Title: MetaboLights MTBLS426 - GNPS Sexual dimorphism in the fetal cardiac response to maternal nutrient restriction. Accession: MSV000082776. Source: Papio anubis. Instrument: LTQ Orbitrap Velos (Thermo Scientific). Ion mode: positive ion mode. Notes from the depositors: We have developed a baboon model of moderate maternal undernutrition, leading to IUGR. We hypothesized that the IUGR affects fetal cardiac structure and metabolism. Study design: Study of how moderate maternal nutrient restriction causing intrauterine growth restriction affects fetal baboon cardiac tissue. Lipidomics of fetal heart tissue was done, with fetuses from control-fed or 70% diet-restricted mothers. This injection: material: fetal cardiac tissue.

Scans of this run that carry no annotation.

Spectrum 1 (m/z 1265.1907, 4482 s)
mass/charge | 327.372 | 363.436 | 407.653 | 409.426 | 452.553 | 483.354 | 530.671 | 533.787 | 534.823 | 545.691 | 589.148 | 626.669 | 655.987 | 751.136 | 804.995 | 819.824 | 824.167 | 824.955 | 974.265 | 1024.297 | 1092.643 | 1166.381 | 1205.895 | 1229.374 | 1233.269 | 1246.683 | 1247.802 | 1248.464
Relative | 32 | 32 | 31 | 40 | 32 | 44 | 38 | 47 | 42 | 52 | 37 | 42 | 51 | 64 | 44 | 83 | 38 | 41 | 31 | 37 | 33 | 58 | 36 | 57 | 33 | 144 | 291 | 1000

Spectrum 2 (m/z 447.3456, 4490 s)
mass/charge | 85.060 | 99.071 | 141.073 | 148.963 | 289.133 | 307.219 | 429.417
Relative | 256 | 201 | 861 | 81 | 1000 | 352 | 55

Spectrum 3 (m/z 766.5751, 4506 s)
mass/charge | 184.037 | 480.563 | 526.448 | 625.646 | 626.335 | 707.648 | 723.660 | 749.040 | 749.787
Relative | 827 | 27 | 112 | 1000 | 23 | 243 | 43 | 59 | 61

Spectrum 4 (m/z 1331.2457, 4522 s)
mass/charge | 325.378 | 339.294 | 353.434 | 449.501 | 531.967 | 599.651 | 654.852 | 681.886 | 761.962 | 818.977 | 822.914 | 824.012 | 885.950 | 954.990 | 961.193 | 972.089 | 973.068 | 1023.140 | 1029.262 | 1040.190 | 1091.326 | 1123.248 | 1159.159 | 1165.245 | 1233.369 | 1313.615 | 1314.445 | 1315.416
Relative | 41 | 34 | 34 | 30 | 35 | 45 | 30 | 51 | 30 | 36 | 34 | 32 | 30 | 56 | 41 | 30 | 30 | 60 | 44 | 28 | 36 | 29 | 100 | 55 | 50 | 30 | 375 | 1000

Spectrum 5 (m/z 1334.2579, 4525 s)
mass/charge | 396.452 | 421.928 | 436.512 | 530.886 | 580.808 | 618.812 | 647.644 | 686.729 | 696.881 | 736.757 | 749.067 | 751.929 | 818.805 | 821.195 | 946.056 | 957.099 | 962.202 | 964.050 | 985.052 | 994.967 | 1008.917 | 1058.312 | 1154.550 | 1180.200 | 1259.772 | 1315.674 | 1316.447 | 1317.465
Relative | 48 | 109 | 93 | 52 | 63 | 44 | 72 | 47 | 45 | 59 | 48 | 81 | 45 | 73 | 44 | 45 | 65 | 53 | 44 | 51 | 45 | 48 | 46 | 67 | 43 | 217 | 263 | 1000

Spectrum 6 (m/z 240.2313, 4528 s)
mass/charge | 83.088 | 86.117 | 100.067 | 134.097 | 136.136 | 138.101 | 138.945 | 140.089 | 142.080 | 144.067 | 155.183 | 162.191 | 177.204 | 180.116 | 181.224 | 182.091 | 194.218 | 200.068 | 204.125 | 221.273 | 222.276 | 223.221
Relative | 34 | 338 | 168 | 61 | 93 | 33 | 112 | 79 | 60 | 50 | 151 | 86 | 90 | 136 | 205 | 506 | 136 | 42 | 95 | 25 | 1000 | 298

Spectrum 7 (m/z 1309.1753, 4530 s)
mass/charge | 477.678 | 533.591 | 545.605 | 577.657 | 697.893 | 827.939 | 867.902 | 893.999 | 895.950 | 938.115 | 964.107 | 976.034 | 987.961 | 1004.223 | 1006.106 | 1010.146 | 1032.211 | 1036.155 | 1072.151 | 1086.205 | 1100.175 | 1142.290 | 1156.239 | 1168.212 | 1210.365 | 1236.303 | 1291.543 | 1292.432
Relative | 23 | 24 | 24 | 1000 | 37 | 23 | 33 | 23 | 24 | 34 | 46 | 22 | 31 | 23 | 38 | 81 | 55 | 124 | 27 | 26 | 32 | 29 | 27 | 31 | 44 | 25 | 33 | 467

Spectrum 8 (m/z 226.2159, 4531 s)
mass/charge | 72.097 | 83.115 | 87.031 | 102.083 | 108.039 | 121.070 | 137.130 | 139.175 | 140.096 | 141.112 | 142.180 | 150.149 | 154.185 | 166.131 | 180.195 | 184.209 | 191.019 | 192.170 | 208.191 | 209.151
Relative | 261 | 30 | 26 | 102 | 40 | 26 | 69 | 65 | 20 | 42 | 26 | 28 | 27 | 518 | 193 | 53 | 57 | 61 | 1000 | 156

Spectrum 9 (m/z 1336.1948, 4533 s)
mass/charge | 337.312 | 339.336 | 341.410 | 603.785 | 604.711 | 615.712 | 649.833 | 754.821 | 854.963 | 965.095 | 978.940 | 991.006 | 1010.095 | 1031.185 | 1033.292 | 1035.209 | 1038.059 | 1059.118 | 1125.466 | 1127.196 | 1155.180 | 1183.349 | 1195.396 | 1237.375 | 1258.381 | 1317.987 | 1318.744 | 1319.447
Relative | 57 | 46 | 64 | 1000 | 556 | 51 | 43 | 44 | 63 | 50 | 46 | 98 | 60 | 67 | 69 | 82 | 44 | 54 | 44 | 106 | 48 | 57 | 95 | 93 | 55 | 78 | 131 | 786

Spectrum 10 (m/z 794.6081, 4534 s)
mass/charge | 184.037 | 521.685 | 523.714 | 526.479 | 651.809 | 652.942 | 653.724 | 735.718
Relative | 459 | 37 | 59 | 52 | 25 | 87 | 1000 | 122

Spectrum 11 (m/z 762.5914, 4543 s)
mass/charge | 183.982 | 184.982 | 186.063 | 378.400 | 385.319 | 621.729 | 719.688 | 743.955 | 744.863 | 745.673
Relative | 1000 | 150 | 76 | 82 | 21 | 75 | 52 | 22 | 71 | 34

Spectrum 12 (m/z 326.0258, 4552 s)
mass/charge | 110.104 | 120.065 | 123.080 | 129.091 | 137.084 | 148.052 | 154.835 | 177.169 | 183.181 | 209.152 | 216.155 | 224.213 | 225.136 | 251.313 | 261.282 | 265.916 | 267.239 | 268.141 | 269.321 | 270.271 | 273.313 | 274.271 | 281.298 | 282.343 | 284.247 | 294.259 | 308.335 | 309.347
Relative | 37 | 29 | 60 | 37 | 47 | 55 | 45 | 85 | 161 | 41 | 33 | 54 | 80 | 64 | 44 | 1000 | 363 | 65 | 37 | 43 | 62 | 38 | 106 | 37 | 223 | 166 | 908 | 206

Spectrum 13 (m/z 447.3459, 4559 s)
mass/charge | 85.053 | 99.050 | 141.073 | 148.996 | 287.890 | 289.153 | 307.234 | 429.418 | 431.332
Relative | 258 | 223 | 855 | 79 | 28 | 1000 | 391 | 38 | 20

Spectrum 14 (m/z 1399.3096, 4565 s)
mass/charge | 347.384 | 398.068 | 421.472 | 454.365 | 470.541 | 545.746 | 588.687 | 599.627 | 600.856 | 621.010 | 736.896 | 749.182 | 819.012 | 838.592 | 919.415 | 961.238 | 1023.341 | 1029.372 | 1091.383 | 1123.426 | 1158.864 | 1173.259 | 1227.377 | 1233.610 | 1301.570 | 1342.612 | 1382.661 | 1383.661
Relative | 61 | 53 | 73 | 43 | 42 | 53 | 45 | 60 | 48 | 56 | 42 | 56 | 48 | 48 | 42 | 67 | 54 | 42 | 54 | 42 | 41 | 50 | 57 | 44 | 53 | 56 | 248 | 1000

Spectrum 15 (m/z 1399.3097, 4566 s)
mass/charge | 407.476 | 461.555 | 463.768 | 483.658 | 543.734 | 557.886 | 619.839 | 646.045 | 673.856 | 681.854 | 735.990 | 755.932 | 823.990 | 850.183 | 886.006 | 892.147 | 940.080 | 954.115 | 958.123 | 1090.159 | 1104.298 | 1190.409 | 1226.393 | 1288.274 | 1300.301 | 1339.366 | 1381.374 | 1382.547
Relative | 66 | 49 | 47 | 43 | 46 | 53 | 69 | 47 | 43 | 63 | 44 | 63 | 55 | 67 | 51 | 60 | 53 | 70 | 47 | 42 | 52 | 45 | 61 | 43 | 60 | 88 | 84 | 1000

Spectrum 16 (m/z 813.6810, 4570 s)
mass/charge | 184.025 | 528.511 | 673.747 | 753.733 | 754.663 | 755.632 | 771.701 | 795.951
Relative | 1000 | 36 | 81 | 41 | 58 | 41 | 105 | 231

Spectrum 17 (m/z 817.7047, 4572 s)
mass/charge | 183.996 | 184.983 | 186.041 | 634.866 | 676.766 | 693.833 | 694.723 | 755.752 | 757.803 | 758.735 | 774.550 | 799.874 | 800.759
Relative | 1000 | 199 | 73 | 20 | 57 | 23 | 29 | 20 | 91 | 324 | 66 | 296 | 41

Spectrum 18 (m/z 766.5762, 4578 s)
mass/charge | 184.040 | 406.428 | 495.583 | 526.501 | 625.721 | 707.704 | 723.699 | 748.867 | 749.816
Relative | 853 | 20 | 40 | 87 | 1000 | 379 | 123 | 29 | 58

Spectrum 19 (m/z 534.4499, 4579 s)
mass/charge | 228.240 | 267.247 | 274.770 | 282.327 | 303.250 | 313.136 | 349.428 | 368.042 | 411.422 | 421.240 | 429.506 | 431.721 | 440.776 | 456.661 | 458.477 | 474.507 | 475.545 | 476.535 | 483.768 | 488.660 | 490.744 | 498.604 | 499.442 | 500.698 | 506.809 | 516.655 | 517.573 | 526.688
Relative | 45 | 64 | 44 | 47 | 38 | 59 | 39 | 51 | 58 | 39 | 61 | 110 | 91 | 42 | 40 | 159 | 64 | 188 | 38 | 54 | 127 | 120 | 196 | 56 | 39 | 1000 | 388 | 50

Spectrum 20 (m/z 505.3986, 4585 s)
mass/charge | 111.143 | 173.060 | 218.112 | 255.284 | 265.258 | 271.241 | 277.230 | 319.305 | 328.389 | 388.303 | 391.728 | 407.455 | 411.330 | 414.440 | 416.739 | 421.508 | 431.478 | 445.342 | 447.516 | 449.738 | 459.487 | 463.496 | 469.565 | 487.511 | 488.510 | 489.418 | 496.099 | 497.216
Relative | 42 | 35 | 28 | 34 | 34 | 27 | 28 | 30 | 32 | 41 | 29 | 32 | 39 | 29 | 42 | 59 | 74 | 98 | 121 | 31 | 95 | 46 | 156 | 1000 | 245 | 83 | 28 | 131

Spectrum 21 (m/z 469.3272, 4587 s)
mass/charge | 165.068 | 183.056 | 213.203 | 265.212 | 270.293 | 327.851 | 329.235 | 330.268 | 367.303 | 381.261 | 385.438 | 391.370 | 400.443 | 406.299 | 407.284 | 409.255 | 410.313 | 411.456 | 412.431 | 426.754 | 427.522 | 430.503 | 433.443 | 451.399 | 452.491 | 453.279 | 455.440 | 460.483
Relative | 61 | 76 | 91 | 58 | 52 | 54 | 413 | 101 | 70 | 116 | 89 | 76 | 42 | 96 | 55 | 736 | 223 | 179 | 95 | 59 | 176 | 459 | 48 | 1000 | 949 | 54 | 63 | 367

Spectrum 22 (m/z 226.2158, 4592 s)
mass/charge | 121.122 | 123.106 | 137.182 | 148.194 | 150.081 | 155.175 | 156.125 | 166.181 | 169.111 | 180.185 | 181.067 | 184.098 | 185.093 | 194.165 | 195.185 | 198.198 | 208.229 | 209.268
Relative | 35 | 32 | 88 | 32 | 62 | 107 | 61 | 631 | 27 | 136 | 31 | 177 | 148 | 42 | 55 | 112 | 1000 | 259

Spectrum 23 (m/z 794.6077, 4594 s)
mass/charge | 184.033 | 521.580 | 523.624 | 526.393 | 549.739 | 651.659 | 652.872 | 653.757 | 735.190 | 735.874 | 776.900
Relative | 416 | 29 | 51 | 39 | 24 | 26 | 45 | 1000 | 25 | 157 | 25

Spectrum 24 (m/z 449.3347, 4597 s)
mass/charge | 99.118 | 117.085 | 141.145 | 143.141 | 150.043 | 175.026 | 179.061 | 289.173 | 290.294 | 291.269 | 302.291 | 309.271 | 337.300 | 375.385 | 383.863 | 389.269 | 390.343 | 391.333 | 393.343 | 395.198 | 405.193 | 407.394 | 408.290 | 412.975 | 414.503 | 419.205 | 431.509 | 433.407
Relative | 116 | 38 | 306 | 96 | 52 | 55 | 69 | 219 | 875 | 586 | 47 | 118 | 90 | 39 | 40 | 245 | 77 | 111 | 106 | 66 | 70 | 105 | 57 | 58 | 43 | 109 | 1000 | 122

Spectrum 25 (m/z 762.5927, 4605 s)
mass/charge | 184.033 | 185.028 | 186.091 | 378.415 | 385.339 | 504.759 | 621.744 | 703.184 | 704.635 | 719.601 | 726.789 | 743.753 | 744.783 | 745.750
Relative | 1000 | 179 | 75 | 58 | 28 | 21 | 87 | 24 | 30 | 94 | 22 | 24 | 102 | 77

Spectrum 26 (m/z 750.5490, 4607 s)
mass/charge | 359.351 | 361.278 | 364.290 | 365.288 | 387.397 | 390.343 | 392.299 | 609.637 | 626.782 | 707.619 | 732.679
Relative | 29 | 214 | 217 | 45 | 117 | 1000 | 105 | 108 | 125 | 74 | 182

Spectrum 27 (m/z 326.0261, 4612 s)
mass/charge | 100.085 | 114.089 | 123.085 | 126.129 | 134.081 | 147.089 | 151.087 | 161.037 | 183.132 | 186.183 | 196.195 | 197.218 | 208.082 | 227.223 | 237.179 | 251.210 | 253.734 | 266.038 | 267.051 | 268.279 | 270.276 | 285.022 | 290.327 | 298.239 | 306.127 | 307.381 | 308.274 | 309.339
Relative | 71 | 33 | 44 | 46 | 79 | 58 | 151 | 38 | 118 | 35 | 65 | 154 | 32 | 59 | 36 | 65 | 132 | 1000 | 502 | 347 | 121 | 32 | 180 | 118 | 103 | 285 | 971 | 449

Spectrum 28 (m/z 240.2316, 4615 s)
mass/charge | 56.920 | 95.106 | 105.055 | 115.150 | 137.175 | 140.113 | 144.162 | 152.141 | 165.202 | 169.132 | 178.127 | 180.172 | 181.108 | 181.989 | 184.099 | 194.199 | 198.076 | 201.086 | 205.171 | 209.159 | 222.256
Relative | 47 | 29 | 109 | 105 | 58 | 22 | 72 | 39 | 23 | 60 | 40 | 271 | 1000 | 630 | 33 | 179 | 72 | 63 | 203 | 52 | 205

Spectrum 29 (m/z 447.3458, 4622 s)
mass/charge | 85.067 | 99.054 | 141.046 | 148.979 | 166.991 | 287.950 | 289.129 | 307.234 | 429.475 | 431.205
Relative | 243 | 212 | 844 | 65 | 24 | 36 | 1000 | 372 | 51 | 28

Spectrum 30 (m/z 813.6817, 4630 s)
mass/charge | 184.002 | 528.338 | 673.709 | 753.061 | 753.737 | 754.721 | 755.808 | 771.674 | 794.966 | 795.921
Relative | 1000 | 32 | 118 | 25 | 51 | 113 | 88 | 137 | 22 | 274

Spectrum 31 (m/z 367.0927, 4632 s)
mass/charge | 101.027 | 108.053 | 112.978 | 113.118 | 131.019 | 134.985 | 147.869 | 181.023 | 281.910 | 318.901 | 338.385
Relative | 415 | 488 | 550 | 510 | 371 | 403 | 469 | 1000 | 494 | 477 | 434

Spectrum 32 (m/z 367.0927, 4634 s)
mass/charge | 123.151 | 197.051 | 209.214 | 211.015 | 213.186 | 255.229 | 265.207 | 267.260 | 268.335 | 269.290 | 275.236 | 277.254 | 282.323 | 288.171 | 293.250 | 303.185 | 307.214 | 309.019 | 310.170 | 311.363 | 321.376 | 323.215 | 325.048 | 331.248 | 340.229 | 348.256 | 349.392 | 350.394
Relative | 38 | 53 | 37 | 40 | 25 | 30 | 45 | 35 | 32 | 52 | 33 | 27 | 41 | 34 | 68 | 50 | 127 | 1000 | 40 | 106 | 47 | 37 | 42 | 77 | 259 | 70 | 530 | 82

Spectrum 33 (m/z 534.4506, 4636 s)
mass/charge | 189.148 | 307.189 | 329.381 | 332.341 | 339.272 | 351.269 | 403.370 | 404.424 | 413.319 | 434.916 | 439.384 | 462.551 | 468.705 | 473.123 | 474.739 | 475.500 | 476.401 | 477.478 | 478.736 | 490.918 | 492.673 | 498.602 | 499.422 | 504.305 | 515.661 | 516.545 | 517.505 | 525.318
Relative | 63 | 48 | 55 | 76 | 52 | 53 | 62 | 64 | 53 | 57 | 103 | 106 | 72 | 65 | 219 | 127 | 126 | 81 | 90 | 75 | 72 | 224 | 51 | 96 | 93 | 1000 | 601 | 72

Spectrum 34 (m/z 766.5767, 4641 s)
mass/charge | 184.031 | 467.539 | 480.560 | 521.554 | 526.460 | 625.643 | 707.671 | 723.594 | 748.729 | 749.743
Relative | 704 | 24 | 33 | 22 | 61 | 1000 | 417 | 149 | 60 | 68

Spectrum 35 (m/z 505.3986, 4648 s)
mass/charge | 127.084 | 179.022 | 185.184 | 267.262 | 269.138 | 274.258 | 307.050 | 309.350 | 313.293 | 341.350 | 348.214 | 363.250 | 364.375 | 375.276 | 379.348 | 383.084 | 399.373 | 411.359 | 427.687 | 445.323 | 447.346 | 459.461 | 463.396 | 469.454 | 473.721 | 487.536 | 488.554 | 496.979
Relative | 42 | 46 | 43 | 44 | 56 | 39 | 40 | 111 | 54 | 52 | 59 | 72 | 139 | 41 | 55 | 88 | 51 | 51 | 54 | 417 | 290 | 135 | 71 | 94 | 91 | 1000 | 245 | 450

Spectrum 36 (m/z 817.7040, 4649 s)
mass/charge | 184.050 | 185.112 | 186.110 | 550.677 | 676.846 | 689.650 | 694.636 | 758.151 | 758.788 | 759.841 | 774.688 | 799.858 | 800.873
Relative | 1000 | 121 | 53 | 21 | 70 | 23 | 41 | 106 | 325 | 64 | 87 | 302 | 37

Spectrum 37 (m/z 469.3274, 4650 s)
mass/charge | 151.128 | 188.983 | 213.100 | 237.112 | 279.304 | 295.351 | 319.390 | 321.242 | 325.275 | 329.230 | 330.311 | 333.338 | 351.329 | 365.390 | 392.184 | 409.268 | 410.277 | 411.345 | 425.947 | 427.495 | 430.717 | 439.149 | 439.970 | 450.692 | 451.474 | 452.505 | 461.469 | 463.672
Relative | 35 | 42 | 134 | 47 | 85 | 49 | 35 | 87 | 39 | 586 | 78 | 69 | 38 | 44 | 60 | 533 | 247 | 241 | 77 | 44 | 320 | 460 | 351 | 137 | 728 | 1000 | 51 | 36

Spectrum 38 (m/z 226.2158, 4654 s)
mass/charge | 94.095 | 100.107 | 124.160 | 141.173 | 151.177 | 164.199 | 168.192 | 179.083 | 181.156 | 182.211 | 184.228 | 185.116 | 208.232 | 209.246
Relative | 108 | 131 | 138 | 56 | 30 | 46 | 113 | 98 | 165 | 89 | 438 | 96 | 1000 | 171

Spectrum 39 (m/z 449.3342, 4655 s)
mass/charge | 86.082 | 141.133 | 142.041 | 143.159 | 150.042 | 179.096 | 255.115 | 267.299 | 289.296 | 290.176 | 291.240 | 308.323 | 309.375 | 311.351 | 321.306 | 336.383 | 346.417 | 363.328 | 389.384 | 391.255 | 392.320 | 406.486 | 407.485 | 410.412 | 413.501 | 432.446 | 433.281 | 439.077
Relative | 204 | 667 | 691 | 292 | 78 | 72 | 78 | 63 | 527 | 1000 | 928 | 444 | 606 | 134 | 65 | 129 | 64 | 68 | 497 | 937 | 169 | 172 | 197 | 161 | 120 | 226 | 140 | 97

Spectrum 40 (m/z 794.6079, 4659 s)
mass/charge | 184.016 | 521.608 | 523.697 | 526.440 | 549.600 | 651.798 | 652.800 | 653.746 | 735.722
Relative | 361 | 21 | 48 | 30 | 31 | 39 | 44 | 1000 | 179

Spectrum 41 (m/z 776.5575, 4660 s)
mass/charge | 184.015 | 385.359 | 390.473 | 391.448 | 392.361 | 416.456 | 635.710 | 652.754 | 718.683 | 732.775 | 733.792 | 758.740 | 759.757
Relative | 58 | 310 | 39 | 23 | 1000 | 35 | 72 | 122 | 34 | 37 | 164 | 176 | 31

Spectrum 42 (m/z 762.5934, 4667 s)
mass/charge | 184.028 | 185.004 | 186.001 | 378.429 | 385.461 | 506.447 | 621.783 | 628.668 | 704.756 | 719.715 | 744.722 | 745.726
Relative | 1000 | 197 | 37 | 89 | 59 | 48 | 142 | 21 | 38 | 91 | 89 | 83

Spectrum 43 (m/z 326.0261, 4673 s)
mass/charge | 132.135 | 135.129 | 137.166 | 151.149 | 153.997 | 166.173 | 180.855 | 182.129 | 215.199 | 219.012 | 223.247 | 239.284 | 241.201 | 252.233 | 264.287 | 265.229 | 266.188 | 267.191 | 268.054 | 279.227 | 281.253 | 282.291 | 283.341 | 284.213 | 307.301 | 308.261 | 309.381
Relative | 37 | 67 | 109 | 84 | 32 | 29 | 33 | 135 | 30 | 43 | 36 | 72 | 96 | 93 | 64 | 155 | 1000 | 335 | 75 | 30 | 93 | 87 | 32 | 47 | 440 | 812 | 532

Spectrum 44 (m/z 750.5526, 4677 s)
mass/charge | 184.072 | 359.381 | 361.388 | 364.295 | 365.355 | 386.351 | 387.311 | 390.346 | 392.427 | 609.686 | 626.685 | 692.560 | 707.643 | 732.693
Relative | 20 | 28 | 219 | 234 | 39 | 36 | 151 | 1000 | 112 | 127 | 191 | 21 | 104 | 208

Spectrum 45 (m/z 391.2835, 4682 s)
mass/charge | 113.059 | 148.993 | 166.993 | 261.100 | 279.158 | 373.440
Relative | 296 | 1000 | 241 | 156 | 969 | 35

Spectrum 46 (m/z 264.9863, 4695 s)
mass/charge | 207.003 | 221.992 | 222.977 | 223.978 | 224.979 | 247.971 | 264.986
Relative | 45 | 90 | 1000 | 780 | 335 | 31 | 459

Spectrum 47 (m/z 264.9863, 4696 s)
mass/charge | 78.938 | 123.140 | 127.103 | 132.163 | 133.093 | 135.058 | 148.173 | 149.139 | 155.096 | 167.156 | 181.111 | 185.160 | 190.174 | 195.196 | 203.938 | 205.154 | 207.203 | 208.892 | 218.187 | 222.126 | 223.034 | 223.913 | 229.215 | 247.298 | 249.171
Relative | 21 | 26 | 27 | 166 | 418 | 32 | 26 | 104 | 31 | 66 | 82 | 23 | 31 | 86 | 31 | 91 | 164 | 148 | 40 | 77 | 143 | 51 | 73 | 1000 | 38

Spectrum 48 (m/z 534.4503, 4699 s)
mass/charge | 180.183 | 317.133 | 337.828 | 351.376 | 387.361 | 403.337 | 439.319 | 440.697 | 452.668 | 457.342 | 459.205 | 472.498 | 474.135 | 475.170 | 476.282 | 477.247 | 488.684 | 491.945 | 498.569 | 499.581 | 502.494 | 506.963 | 515.510 | 516.590 | 517.630 | 524.930 | 525.863 | 526.509
Relative | 125 | 83 | 88 | 99 | 120 | 117 | 189 | 102 | 128 | 64 | 95 | 122 | 349 | 242 | 227 | 220 | 126 | 80 | 146 | 89 | 86 | 87 | 104 | 1000 | 515 | 106 | 113 | 89

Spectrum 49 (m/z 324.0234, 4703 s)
mass/charge | 169.138 | 178.058 | 179.086 | 180.037 | 182.126 | 194.005 | 197.086 | 205.178 | 207.093 | 212.154 | 213.066 | 218.258 | 221.199 | 240.181 | 250.208 | 254.266 | 264.198 | 265.159 | 266.148 | 268.082 | 277.333 | 280.081 | 282.316 | 289.227 | 292.291 | 305.270 | 306.341 | 307.344
Relative | 172 | 159 | 80 | 325 | 66 | 50 | 51 | 52 | 96 | 62 | 52 | 53 | 58 | 73 | 70 | 45 | 578 | 301 | 202 | 120 | 63 | 79 | 171 | 90 | 59 | 448 | 1000 | 105

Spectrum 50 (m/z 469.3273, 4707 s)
mass/charge | 171.106 | 185.007 | 189.085 | 213.184 | 253.230 | 307.946 | 329.221 | 330.249 | 376.374 | 381.411 | 383.296 | 393.468 | 395.294 | 407.065 | 409.416 | 410.463 | 411.411 | 423.702 | 427.462 | 430.404 | 431.018 | 433.275 | 434.480 | 439.413 | 440.104 | 450.550 | 451.542 | 452.544
Relative | 59 | 58 | 87 | 120 | 48 | 87 | 1000 | 108 | 65 | 89 | 103 | 60 | 93 | 47 | 457 | 280 | 215 | 54 | 134 | 572 | 333 | 101 | 58 | 541 | 254 | 79 | 663 | 847

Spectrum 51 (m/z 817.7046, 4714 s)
mass/charge | 184.045 | 185.041 | 186.125 | 561.429 | 676.858 | 678.423 | 694.760 | 732.697 | 757.759 | 758.786 | 759.718 | 760.792 | 774.652 | 775.648 | 799.819 | 800.874 | 809.122
Relative | 1000 | 174 | 75 | 28 | 78 | 22 | 63 | 29 | 99 | 594 | 28 | 20 | 198 | 59 | 349 | 35 | 25
